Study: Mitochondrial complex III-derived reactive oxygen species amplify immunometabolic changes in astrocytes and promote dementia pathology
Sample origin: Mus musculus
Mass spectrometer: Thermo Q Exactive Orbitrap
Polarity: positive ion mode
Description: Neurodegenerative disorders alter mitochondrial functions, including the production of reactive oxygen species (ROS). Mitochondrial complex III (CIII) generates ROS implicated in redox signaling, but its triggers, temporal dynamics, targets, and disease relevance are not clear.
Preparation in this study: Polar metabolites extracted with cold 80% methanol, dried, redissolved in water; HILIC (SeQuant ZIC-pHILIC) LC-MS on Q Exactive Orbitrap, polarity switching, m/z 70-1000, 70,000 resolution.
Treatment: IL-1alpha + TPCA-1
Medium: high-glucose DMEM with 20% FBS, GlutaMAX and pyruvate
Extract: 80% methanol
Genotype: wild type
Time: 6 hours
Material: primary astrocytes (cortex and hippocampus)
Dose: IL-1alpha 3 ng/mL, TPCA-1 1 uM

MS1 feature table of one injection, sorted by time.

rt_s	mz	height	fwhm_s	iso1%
535	564.176	1.0e5	13	-
535	445.146	9.0e4	17	44
535	768.229	6.6e4	11	56
535	386.077	5.7e4	26	-
535	649.155	5.7e4	10	-
535	324.092	5.5e4	20	-
535	113.071	5.4e4	153	-
535	426.150	5.4e4	15	-
535	486.139	5.0e4	10	36
535	467.119	4.7e4	15	-
535	255.146	4.6e4	9	-
535	154.050	3.8e4	18	-
535	108.044	3.7e4	117	-
535	527.128	3.6e4	10	-
535	394.592	3.5e4	13	-
535	113.046	3.2e4	24	-
536	482.090	1.6e5	16	-
536	122.096	1.2e5	197	-
536	280.138	8.5e4	34	-
536	158.096	6.4e4	148	-
536	197.001	6.1e4	17	-
536	395.097	5.9e4	7	-
536	127.058	5.8e4	35	-
536	383.102	4.9e4	21	-
536	81.033	3.5e4	135	-
536	536.164	3.4e4	61	-
536	266.068	3.4e4	18	-
537	261.144	3.8e5	12	14
537	181.014	1.9e5	10	-
537	147.076	1.3e5	10	-
537	183.009	1.2e5	11	-
537	104.098	1.1e5	9	-
537	188.070	7.6e4	13	-
537	139.988	7.2e4	12	-
537	116.143	6.1e4	26	-
537	199.999	6.1e4	9	-
537	339.048	5.7e4	11	-
537	258.109	5.6e4	9	-
537	306.084	4.9e4	22	-
537	124.076	4.8e4	50	-
537	104.082	4.5e4	13	-
537	126.128	4.3e4	57	-
537	204.994	4.2e4	35	-
537	241.049	3.9e4	19	-
537	343.053	3.8e4	11	-
537	107.049	3.6e4	17	-
537	341.012	3.5e4	9	-
537	275.053	3.4e4	9	-
537	298.021	3.4e4	11	-
539	183.078	1.3e5	12	-
539	164.070	9.9e4	22	-
539	386.109	9.1e4	17	-
539	648.179	6.8e4	12	-
539	135.055	5.3e4	157	-
539	224.111	4.8e4	18	-
539	267.118	4.1e4	20	-
539	686.134	3.3e4	7	-
539	173.128	3.3e4	29	-
540	240.027	2.1e5	10	-
540	184.073	1.0e5	10	-
540	391.100	8.1e4	9	-
540	242.023	8.1e4	21	-
540	237.030	7.4e4	16	-
540	132.076	5.7e4	19	-
540	323.081	5.3e4	26	-
540	120.052	5.1e4	17	-
540	117.102	4.6e4	81	-
540	413.083	4.3e4	9	-
540	152.082	4.3e4	24	-
540	154.977	4.1e4	11	-
540	186.076	4.0e4	19	-
541	217.154	1.8e5	17	17
541	96.044	1.8e5	158	-
541	175.001	1.5e5	10	-
541	173.092	1.3e5	14	-
541	206.102	5.4e4	11	-
541	152.070	4.9e4	49	-
541	123.074	4.8e4	30	-
541	160.075	4.2e4	11	-
541	143.081	3.7e4	45	-
542	184.045	4.3e5	101	10
542	228.097	3.4e5	11	10
542	226.072	1.7e5	108	-
542	127.039	5.7e4	38	-
542	309.059	5.4e4	22	-
542	118.081	5.2e4	13	-
542	127.086	5.2e4	55	-
542	148.047	4.3e4	14	-
542	109.076	3.4e4	86	-
542	141.051	3.2e4	47	-
543	94.045	2.0e5	31	-
543	114.066	1.9e5	19	-
543	244.094	6.6e4	10	-
543	134.060	4.1e4	31	-
543	295.128	4.0e4	10	-
543	206.067	3.8e4	14	-
543	164.143	3.4e4	46	-
546	215.157	6.7e4	16	-
546	140.053	5.7e4	13	-
546	161.092	4.8e4	15	-
549	181.028	3.1e5	104	-
549	147.113	2.3e5	6	-
549	307.062	2.1e5	29	-
549	263.028	2.0e5	6	-
549	301.016	1.4e5	26	-
549	203.006	1.3e5	6	-
549	184.073	1.3e5	5	-
549	342.043	1.1e5	30	-
549	202.994	1.1e5	22	-
549	197.000	1.1e5	5	-
549	177.087	1.1e5	13	-
549	202.056	1.1e5	120	-
549	186.043	7.5e4	71	-
549	165.043	6.9e4	13	-
549	222.000	6.5e4	9	-
549	322.998	5.3e4	15	-
549	244.033	4.7e4	6	-
549	348.069	4.0e4	10	-
549	244.129	3.5e4	10	-
549	348.038	3.5e4	18	-
550	142.948	1.1e5	6	-
550	243.983	7.7e4	6	-
550	153.066	5.3e4	139	-
550	152.037	4.8e4	11	-
550	137.065	4.5e4	137	-
550	183.974	4.2e4	11	-
550	344.058	4.1e4	25	-
550	177.142	4.0e4	25	-
550	195.122	3.2e4	34	-
551	361.083	9.0e4	14	-
551	357.212	4.5e4	18	-
552	210.100	1.8e5	35	-
552	157.061	9.5e4	12	-
552	139.086	4.2e4	48	-
552	171.089	3.4e4	13	-
552	126.102	3.2e4	13	-
552	386.129	3.2e4	10	-
554	176.139	4.6e5	29	-
555	345.026	3.8e4	20	-
555	121.068	3.4e4	17	-
555	157.097	3.4e4	41	-
555	149.100	3.3e4	35	-
555	227.087	3.3e4	29	-
555	87.044	3.3e4	14	-
556	197.089	2.8e5	13	8
556	118.082	7.2e4	13	-
556	203.102	3.5e4	12	-
558	282.068	2.2e5	17	14
558	132.065	1.7e5	17	-
558	304.050	6.1e4	18	-
558	194.048	4.9e4	17	-
558	112.075	4.5e4	45	-
558	100.112	3.1e4	35	-
559	363.099	2.5e5	13	23
559	203.015	1.1e5	18	-
559	385.081	1.0e5	14	-
559	118.090	6.7e4	26	-
559	118.090	6.7e4	37	-
560	118.092	3.3e4	29	-
560	241.041	3.3e4	14	-
562	303.032	7.0e4	22	17
563	387.134	2.0e5	12	23
563	485.111	3.2e4	13	-
564	127.050	2.0e5	12	-
564	218.113	1.9e5	24	10
564	309.041	1.3e5	20	14
564	329.006	5.4e4	32	-
564	409.116	4.2e4	11	-
564	169.133	3.4e4	35	-
565	287.058	4.4e5	21	16
565	457.111	9.3e4	14	-
565	118.082	5.6e4	27	-
565	369.061	4.9e4	20	-
565	325.014	4.9e4	20	-
571	247.003	1.4e5	35	-
572	103.086	1.9e5	47	-
572	154.044	1.5e5	41	-
572	276.144	1.3e5	10	-
572	128.953	1.0e5	27	-
572	361.083	5.8e4	10	-
572	768.552	3.2e4	32	-
573	285.042	3.5e5	11	15
573	247.140	2.9e5	11	-
573	129.066	1.2e5	14	-
573	225.021	7.6e4	11	-
573	183.043	4.8e4	12	-
573	174.033	4.1e4	30	-
573	390.036	3.2e4	8	-
573	164.930	3.2e4	17	-
575	116.107	7.6e4	27	-
575	260.171	3.6e4	11	-
576	393.117	5.5e4	9	-
577	188.035	2.5e5	11	-
577	233.063	2.1e5	13	-
577	240.095	7.8e4	22	-
577	174.087	4.8e4	14	-
577	248.169	3.8e4	30	-
577	125.107	3.5e4	51	-
577	168.048	3.3e4	9	-
578	198.089	1.0e5	11	-
